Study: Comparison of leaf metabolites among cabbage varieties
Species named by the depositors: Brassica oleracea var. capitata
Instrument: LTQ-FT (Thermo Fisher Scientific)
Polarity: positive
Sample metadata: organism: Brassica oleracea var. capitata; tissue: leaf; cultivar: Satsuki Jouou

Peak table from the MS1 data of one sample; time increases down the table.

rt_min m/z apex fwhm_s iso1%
0.11 378.037 9.2e4 6 -
0.29 311.001 7.7e4 12 -
0.31 311.995 1.4e5 6 -
0.37 235.180 2.6e5 24 -
0.37 376.038 1.0e5 42 -
0.37 378.035 8.4e4 19 -
0.40 609.292 9.2e4 12 -
0.40 308.004 5.8e4 17 -
0.49 308.001 5.9e5 14 13
0.49 810.874 1.1e5 10 -
0.49 810.900 1.1e5 20 60
0.49 307.994 8.7e4 12 17
0.49 311.001 7.9e4 18 -
0.51 236.184 5.4e4 10 -
0.72 609.281 2.9e6 7 29
0.72 309.998 1.1e6 7 6
0.72 810.418 1.0e6 7 89
0.72 235.180 4.5e5 9 17
0.72 1101.703 4.3e5 7 66
0.72 376.039 1.8e5 11 19
0.72 540.614 1.7e5 7 -
0.72 309.005 1.5e5 7 3
0.72 810.376 1.3e5 7 81
0.72 308.005 1.3e5 7 -
0.72 265.954 1.1e5 7 9
0.72 625.278 9.0e4 7 -
0.72 818.417 8.7e4 7 89
0.80 235.180 1.7e5 20 -
1.11 308.001 2.3e5 13 -
1.18 378.035 7.7e4 7 -
1.21 235.180 2.3e5 16 -
1.21 307.998 1.1e5 10 12
1.21 609.269 9.3e4 8 -
1.21 307.994 6.9e4 12 15
1.21 811.401 5.9e4 6 -
1.41 810.416 1.0e6 17 82
1.41 308.001 8.7e5 9 1
1.41 376.038 1.5e5 22 16
1.41 309.004 1.2e5 7 -
1.41 267.951 8.1e4 7 -
1.41 236.184 6.5e4 24 -
1.44 609.281 2.0e6 19 28
1.44 1101.700 3.1e5 19 60
1.44 810.399 1.6e5 15 100
1.44 810.374 1.6e5 15 79
1.44 540.612 1.1e5 6 84
1.44 818.414 9.0e4 17 85
1.44 265.954 8.8e4 19 -
1.44 625.277 6.2e4 19 29
1.49 307.998 1.1e5 15 7
1.49 307.994 7.1e4 15 11
1.56 308.000 8.2e5 13 14
1.56 267.951 7.5e4 13 -
1.77 307.998 6.8e4 15 -
1.77 309.995 5.7e4 15 -
1.86 308.001 5.2e5 18 1
1.89 235.180 2.4e5 23 18
1.89 376.038 9.5e4 20 -
1.89 378.035 8.7e4 33 -
1.89 311.001 6.8e4 17 -
1.91 308.001 4.7e5 10 2
2.28 235.180 2.3e5 14 -
2.28 376.038 1.1e5 40 -
2.28 378.035 9.3e4 11 -
2.28 311.001 6.9e4 13 -
2.28 811.922 6.6e4 13 -
2.28 309.004 6.5e4 14 -
2.67 235.180 1.8e5 23 -
2.67 311.995 7.6e4 21 -
2.77 810.416 7.9e5 6 85
2.77 309.997 6.1e5 8 9
2.77 810.399 1.5e5 6 78
2.77 810.373 1.3e5 8 82
2.77 311.001 1.2e5 5 -
2.77 309.004 1.0e5 6 -
2.77 307.998 9.0e4 10 -
2.77 818.414 8.0e4 6 77
2.77 265.954 7.1e4 8 -
2.77 540.612 5.9e4 6 85
2.77 625.276 5.9e4 8 -
2.77 307.994 5.8e4 10 16
2.77 236.184 5.8e4 8 -
3.01 235.180 1.3e5 7 -
3.12 810.416 8.8e5 8 82
3.12 308.001 7.3e5 8 13
3.12 311.995 1.8e5 6 18
3.12 810.900 1.2e5 8 -
3.12 378.035 1.2e5 11 13
3.12 376.038 1.2e5 19 -
3.12 311.001 1.1e5 8 -
3.12 540.612 8.2e4 8 67
3.12 265.954 7.9e4 8 7
3.12 818.415 7.6e4 8 87
3.12 1361.264 7.2e4 8 44
3.31 308.002 4.5e5 8 18
3.31 609.270 1.0e5 11 -
3.34 810.417 5.5e5 9 87
3.34 235.180 3.0e5 19 -
3.34 376.038 9.5e4 11 18
3.34 810.901 9.2e4 8 17
3.34 311.001 8.2e4 11 -
3.34 811.922 6.4e4 9 9
3.34 265.954 5.8e4 9 -
3.47 308.002 3.4e5 9 -
3.47 376.040 6.5e4 7 17
3.53 308.001 3.6e5 10 -
3.66 308.001 3.4e5 7 -
3.85 609.281 1.8e6 9 29
3.85 810.417 8.3e5 8 87
3.85 308.000 7.1e5 8 14
3.85 235.180 3.1e5 18 21
3.85 1101.700 2.9e5 11 60
3.85 311.995 1.9e5 6 18
3.85 810.400 1.4e5 8 102
3.85 810.374 1.3e5 8 92
3.85 376.038 1.1e5 17 15
3.85 265.954 8.0e4 8 -
3.85 818.413 7.8e4 8 63
3.85 267.951 7.1e4 8 -
3.85 540.612 6.9e4 11 -
3.85 235.179 5.7e4 11 13
3.85 625.277 5.5e4 9 25
3.87 308.002 5.1e5 7 20
3.87 609.270 1.3e5 11 -
4.18 235.180 2.0e5 26 -
4.18 311.995 9.6e4 8 -
4.33 308.001 6.0e5 8 11
4.33 311.995 1.8e5 10 11
4.33 810.401 1.2e5 8 79
4.33 378.038 8.2e4 7 -
4.36 810.418 6.4e5 19 90
4.39 1101.670 5.7e4 15 61
4.81 235.180 2.8e5 36 -
4.81 811.921 8.7e4 5 -
4.81 309.004 7.5e4 7 -
4.81 311.001 7.2e4 10 -
4.83 267.951 7.4e4 13 -
4.83 235.179 6.8e4 18 -
4.83 1103.705 5.4e4 15 26
4.94 609.280 2.1e6 13 29
4.94 810.416 8.8e5 8 84
4.94 308.001 7.9e5 15 15
4.94 235.180 3.3e5 5 3
4.94 1101.699 3.1e5 13 71
4.94 311.995 2.0e5 13 -
4.94 810.399 2.0e5 8 86
4.94 810.372 1.8e5 8 83
4.94 307.998 1.3e5 8 -
4.94 818.413 1.1e5 8 28
4.94 540.612 1.1e5 8 -
4.94 378.035 1.0e5 11 -
4.94 265.954 9.6e4 8 -
4.94 236.184 6.7e4 15 -
5.18 810.374 9.1e4 13 83
5.20 810.416 7.5e5 13 84
5.20 308.001 5.8e5 14 14
5.20 311.995 1.5e5 14 -
5.20 609.293 1.0e5 15 -
5.20 376.038 1.0e5 7 12
5.20 810.399 9.8e4 14 -
5.20 818.414 6.3e4 14 79
5.20 265.954 5.8e4 7 -
5.20 540.613 5.4e4 8 73
5.62 308.001 2.4e5 8 -
5.86 308.000 2.9e5 30 13
6.03 311.995 7.2e4 10 -
6.14 378.041 8.0e5 9 -
6.14 376.046 5.9e5 9 -
6.14 609.270 1.2e5 13 -
6.14 609.306 1.1e5 12 -
6.20 177.062 8.0e4 9 -
6.24 360.149 1.0e5 7 -
6.26 325.117 2.7e5 10 8
6.26 381.079 2.2e5 9 19
6.26 325.120 1.0e5 10 22
6.26 427.095 1.0e5 6 -
6.29 1189.433 5.4e4 6 -
6.34 381.079 4.0e5 23 16
6.34 494.153 2.5e5 16 -
6.34 381.069 5.8e4 7 -
6.37 276.119 4.4e5 8 13
6.37 276.117 1.2e5 8 -
6.37 276.114 7.4e4 8 -
6.41 618.235 2.9e5 8 27
6.41 1065.311 7.3e4 15 -
6.43 458.186 9.3e5 9 25
6.43 458.181 1.5e5 10 -
6.43 458.173 1.3e5 9 17
6.43 800.303 1.3e5 5 -
6.43 157.097 1.2e5 9 -
6.46 685.239 1.3e5 12 -
6.46 649.218 8.0e4 9 -
6.46 343.123 7.4e4 9 -
6.46 1027.354 6.1e4 8 -
6.46 684.255 6.0e4 8 22
6.46 490.170 5.3e4 12 -
6.48 490.176 2.8e5 13 12
6.51 264.071 3.3e5 12 14
6.54 360.150 7.8e5 16 17
6.54 702.266 4.5e5 12 24
6.54 504.192 3.2e5 9 23
6.54 1044.381 1.7e5 16 38
6.54 360.146 1.0e5 20 -
6.54 360.141 1.0e5 15 16
6.54 264.070 7.4e4 18 -
6.54 1386.497 6.7e4 11 71
6.54 606.187 5.7e4 9 -
6.56 723.195 1.7e5 28 -
6.56 489.192 9.8e4 24 -
6.56 382.082 5.5e4 14 -
6.59 623.214 6.5e4 8 -
6.63 361.153 9.7e4 16 -
6.66 522.202 2.0e5 11 21
6.66 543.132 1.0e5 9 -
6.72 381.079 1.7e5 8 -
6.72 263.016 1.1e5 12 -
6.74 810.916 9.1e4 16 -
6.77 609.280 3.5e5 22 -
6.77 242.087 1.2e5 7 -
6.77 380.032 8.6e4 29 20
6.77 1118.721 6.0e4 18 68
6.80 378.035 2.7e5 43 -
6.83 441.066 5.8e5 7 -
6.83 461.996 1.9e5 12 -
6.83 377.041 5.5e4 34 -
6.88 424.040 8.3e5 7 -
6.88 344.083 4.9e5 8 -
6.88 424.035 1.2e5 10 -
6.91 308.091 5.1e5 9 -
6.91 658.197 4.6e5 5 -
6.91 541.111 1.4e5 7 -
6.91 159.112 1.3e5 7 -
6.91 308.088 1.2e5 9 -
6.91 477.114 1.0e5 7 -
6.91 1495.810 8.4e4 12 -
6.91 477.106 7.5e4 5 -
6.94 477.120 4.1e5 7 -
6.94 249.125 1.8e5 7 -
6.94 249.122 1.2e5 7 -
6.94 159.111 9.5e4 7 -
6.94 308.085 9.1e4 9 -
6.94 460.202 7.7e4 17 -
6.94 280.085 6.5e4 7 -
6.97 377.068 6.4e4 11 -
7.06 360.149 5.7e4 10 -
7.34 360.150 9.4e4 47 17
7.37 235.180 1.7e5 149 -
7.61 377.041 5.7e4 310 -
7.64 380.032 9.0e4 386 -
7.97 210.061 8.7e4 9 -
8.08 360.150 5.4e4 45 -
8.11 210.061 9.8e4 30 -
9.95 235.180 1.3e5 64 -
10.04 308.091 1.4e6 6 -
10.04 308.088 3.5e5 6 -
10.04 308.085 2.7e5 6 -
10.06 455.082 1.2e5 8 -
10.06 235.181 1.2e5 12 -
10.09 377.068 3.2e5 7 10
10.09 394.094 6.8e4 5 -
10.09 377.064 5.4e4 7 -
10.27 210.061 2.3e5 11 5
10.27 402.087 1.3e5 12 9
10.30 437.972 8.1e4 14 -
10.30 438.980 6.4e4 16 -
10.33 210.061 1.5e5 7 7
10.85 259.092 5.5e4 13 17
11.29 307.083 1.1e5 17 22
11.29 613.159 6.8e4 17 18
11.68 173.129 8.7e4 17 -
11.74 173.128 1.0e5 16 -
12.06 173.128 5.3e5 8 12
12.06 173.126 1.1e5 8 -
12.09 263.142 2.5e5 8 15
12.09 173.127 9.8e4 8 -
12.12 173.128 4.5e5 13 13
12.12 132.102 7.4e4 9 -
12.15 173.128 4.7e5 8 -
12.18 263.142 3.2e5 15 12
12.18 263.140 7.4e4 17 -
12.18 263.137 5.8e4 13 -
12.23 182.081 1.1e5 8 -
12.23 223.108 9.8e4 6 -
12.23 282.137 6.1e4 14 -
12.30 235.180 1.7e5 41 22
12.50 173.128 3.6e5 8 14
12.50 173.126 8.5e4 8 -
12.53 384.222 1.2e5 7 -
12.53 609.256 7.3e4 418 31
12.53 609.269 5.4e4 37 40
12.56 173.127 9.2e4 10 -
12.56 1232.790 5.8e4 10 -
12.59 173.128 3.8e5 7 13
12.80 270.154 7.6e4 11 -
12.83 323.069 7.9e4 6 -
13.01 235.180 1.7e5 26 -
13.01 798.287 9.5e4 9 36
13.01 781.261 8.2e4 9 28
13.15 391.084 1.3e5 11 -
13.15 294.100 5.8e4 9 -
13.33 469.353 5.6e4 79 45
13.75 325.139 1.4e6 9 13
13.75 325.136 2.7e5 9 13
13.75 325.132 1.9e5 9 13
13.78 235.180 1.9e5 97 22
14.18 328.088 7.1e4 10 -
14.56 482.089 8.5e4 15 -
14.59 385.106 6.2e4 14 -
14.65 311.142 2.0e5 9 -
14.65 630.142 1.3e5 15 22
14.65 795.221 5.9e4 10 -
14.68 207.113 6.2e5 10 -
14.68 166.086 4.6e5 10 5
14.68 207.112 1.3e5 8 -
14.68 207.110 1.1e5 10 -
14.68 207.114 1.0e5 13 -
14.68 166.084 8.2e4 10 -
14.68 166.085 7.5e4 8 -
14.71 471.102 9.9e4 11 -
14.75 659.912 5.8e4 8 -
14.78 482.088 1.5e5 8 27
14.81 471.103 2.4e5 9 21
14.84 482.089 2.5e5 8 16
14.84 385.106 1.8e5 10 19
14.95 429.132 1.6e5 11 20
15.08 442.207 6.5e4 8 -
15.14 220.118 5.7e4 10 -
15.22 354.078 7.4e5 10 14
15.22 235.180 2.3e5 34 23
15.22 354.075 1.3e5 10 -
15.25 354.070 1.2e5 10 13
15.37 235.180 2.2e5 11 24
15.42 503.187 5.7e4 11 -
15.49 472.217 2.1e5 11 -
15.49 811.418 7.2e4 301 -
15.52 235.180 2.2e5 13 -
15.64 377.041 6.3e4 154 -
15.74 485.119 7.5e4 8 -
15.90 235.180 2.2e5 37 16
16.13 392.148 5.9e4 9 -
16.35 235.180 2.3e5 16 -
16.39 796.888 8.2e4 8 -
16.42 796.637 5.5e4 8 122
16.48 448.193 1.0e5 10 25
16.48 356.103 5.7e4 16 27
16.56 372.128 8.4e4 10 18
16.59 726.224 1.5e5 12 31
16.62 355.102 1.0e6 12 18
16.62 355.099 1.6e5 14 -
16.62 355.094 1.4e5 14 17
16.66 235.180 2.4e5 18 23
16.84 810.916 1.5e5 407 -
16.88 1118.721 1.2e5 150 -
16.99 354.191 1.0e5 9 -
16.99 1119.725 9.5e4 33 -
17.06 378.035 3.8e5 623 -
17.06 377.041 6.6e4 55 -
17.06 236.184 5.5e4 40 -
17.08 205.097 3.3e5 12 11
17.08 205.096 7.3e4 12 -
17.11 205.097 3.4e5 7 11
17.11 670.184 1.9e5 12 27
17.11 246.124 1.4e5 12 -
17.11 857.248 1.3e5 7 35
17.11 380.032 1.2e5 232 -
17.11 449.067 1.1e5 15 -
17.14 653.158 5.5e5 10 27
17.14 653.130 7.2e4 10 29
17.14 1021.262 6.1e4 12 48
17.22 369.111 9.3e5 12 18
17.22 466.095 8.7e5 17 16
17.22 817.173 4.5e5 10 30
17.22 1101.696 2.3e5 14 67
17.22 449.068 1.9e5 8 10
17.22 914.156 1.6e5 12 36
17.22 369.108 1.6e5 16 13
17.22 369.102 1.5e5 12 16
17.22 931.183 1.2e5 12 38
17.22 834.200 1.0e5 12 35
17.22 817.130 6.3e4 10 35
17.22 897.130 6.3e4 10 36
17.22 817.156 6.0e4 12 31
17.25 466.080 8.2e4 17 15
17.28 483.121 2.2e5 21 19
17.54 566.207 3.6e5 10 29
17.64 235.180 2.7e5 64 23
17.64 702.296 1.9e5 9 -
17.69 319.151 6.9e4 9 -
17.73 434.202 5.4e4 6 -
17.83 235.180 2.7e5 60 -
17.86 540.612 6.0e4 89 -
18.14 407.105 6.6e4 7 -
18.23 386.051 5.7e5 9 13
18.23 386.047 9.6e4 9 -
18.23 386.041 8.1e4 9 -
18.32 339.107 4.0e5 12 24
18.32 339.104 8.5e4 12 -
18.36 355.102 1.5e5 12 18
18.36 339.100 6.5e4 12 19
18.42 344.116 5.3e4 10 -
